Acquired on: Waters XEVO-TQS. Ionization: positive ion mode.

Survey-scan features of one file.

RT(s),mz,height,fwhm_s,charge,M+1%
588,570.963,1.6e7,19,-,-
598,541.902,1.3e7,13,-,-
614,613.017,2.0e7,199,-,-
614,612.953,1.8e7,221,-,-
617,796.463,1.5e7,13,-,-
620,537.998,1.7e7,130,-,-
623,535.437,2.1e7,199,-,-
630,326.177,1.5e7,28,-,-
630,613.273,1.5e7,47,-,-
630,687.459,1.4e7,16,-,-
636,536.845,2.3e7,212,-,-
636,537.485,1.7e7,82,-,-
642,611.481,3.7e7,240,-,-
642,536.397,2.9e7,199,-,-
642,536.653,2.6e7,174,-,-
642,536.525,2.4e7,209,-,-
642,537.677,1.8e7,123,-,-
642,613.145,1.8e7,202,-,-
642,537.613,1.6e7,111,-,-
645,536.205,4.0e7,180,-,-
645,536.909,2.5e7,165,-,-
645,536.781,2.5e7,190,-,-
645,537.229,2.1e7,180,-,-
645,537.805,1.7e7,142,-,-
649,535.949,4.4e7,196,-,-
649,536.461,2.6e7,190,-,-
649,612.761,1.9e7,244,-,-
649,612.889,1.9e7,206,-,-
649,537.357,1.8e7,149,-,-
649,538.190,1.7e7,70,-,-
649,402.099,1.5e7,25,-,-
649,761.387,1.5e7,28,-,-
649,402.291,1.4e7,28,-,-
652,611.609,3.7e7,228,-,-
652,537.293,2.2e7,174,-,-
652,537.549,1.7e7,117,-,-
655,537.869,1.8e7,108,-,-
655,537.421,1.8e7,146,-,-
655,326.369,1.6e7,19,-,-
655,402.419,1.5e7,13,-,-
658,761.323,1.6e7,54,-,-
661,609.369,3.0e7,168,-,-
661,541.902,1.5e7,63,-,-
664,611.417,3.9e7,218,-,-
664,537.101,2.3e7,209,-,-
664,612.633,2.2e7,225,-,-
664,612.569,2.1e7,209,-,-
668,535.693,4.2e7,177,-,-
668,612.505,2.6e7,218,-,-
668,537.165,2.4e7,190,-,-
668,536.973,2.3e7,209,-,-
668,613.209,1.7e7,168,-,-
671,536.077,4.3e7,177,-,-
671,535.757,4.1e7,187,-,-
671,536.717,2.5e7,165,-,-
671,537.037,2.4e7,174,-,-
671,536.589,2.3e7,199,-,-
671,612.697,2.0e7,209,-,-
671,537.934,1.7e7,127,-,-
671,487.941,1.6e7,28,-,-
671,613.273,1.5e7,89,-,-
674,538.126,1.8e7,108,-,-
674,613.337,1.5e7,63,-,-
677,613.081,1.9e7,206,-,-
677,538.061,1.8e7,123,-,-
677,326.177,1.5e7,32,-,-
680,542.670,1.5e7,130,-,-
680,402.035,1.4e7,221,-,-
683,612.825,2.0e7,199,-,-
683,326.561,1.4e7,19,-,-
683,326.498,1.4e7,25,-,-
696,268.242,1.4e7,32,-,-
699,537.485,1.5e7,44,-,-
706,326.498,1.3e7,28,-,-
712,537.742,1.7e7,127,-,-
715,538.190,1.4e7,38,-,-
721,387.760,1.5e7,35,-,-
721,488.005,1.3e7,35,-,-
731,537.869,1.2e7,19,-,-
740,268.370,1.6e7,108,-,-
743,268.050,1.3e7,41,-,-
747,834.418,1.2e7,35,-,-
759,268.434,1.2e7,25,-,-
766,267.986,1.3e7,22,-,-
769,268.114,1.4e7,82,-,-
769,326.049,1.2e7,28,-,-
778,761.131,1.2e7,66,-,-
778,761.195,1.1e7,28,-,-
781,268.178,1.4e7,123,-,-
785,541.902,1.3e7,63,-,-
788,326.498,1.5e7,120,-,-
791,268.306,1.4e7,108,-,-
791,268.498,1.2e7,47,-,-
794,362.794,1.3e7,32,-,-
794,401.907,1.2e7,41,-,-
797,834.418,1.4e7,28,-,-
807,268.242,1.5e7,38,-,-
807,570.835,1.2e7,28,-,-
813,687.267,1.4e7,28,-,-
813,305.692,1.3e7,60,-,-
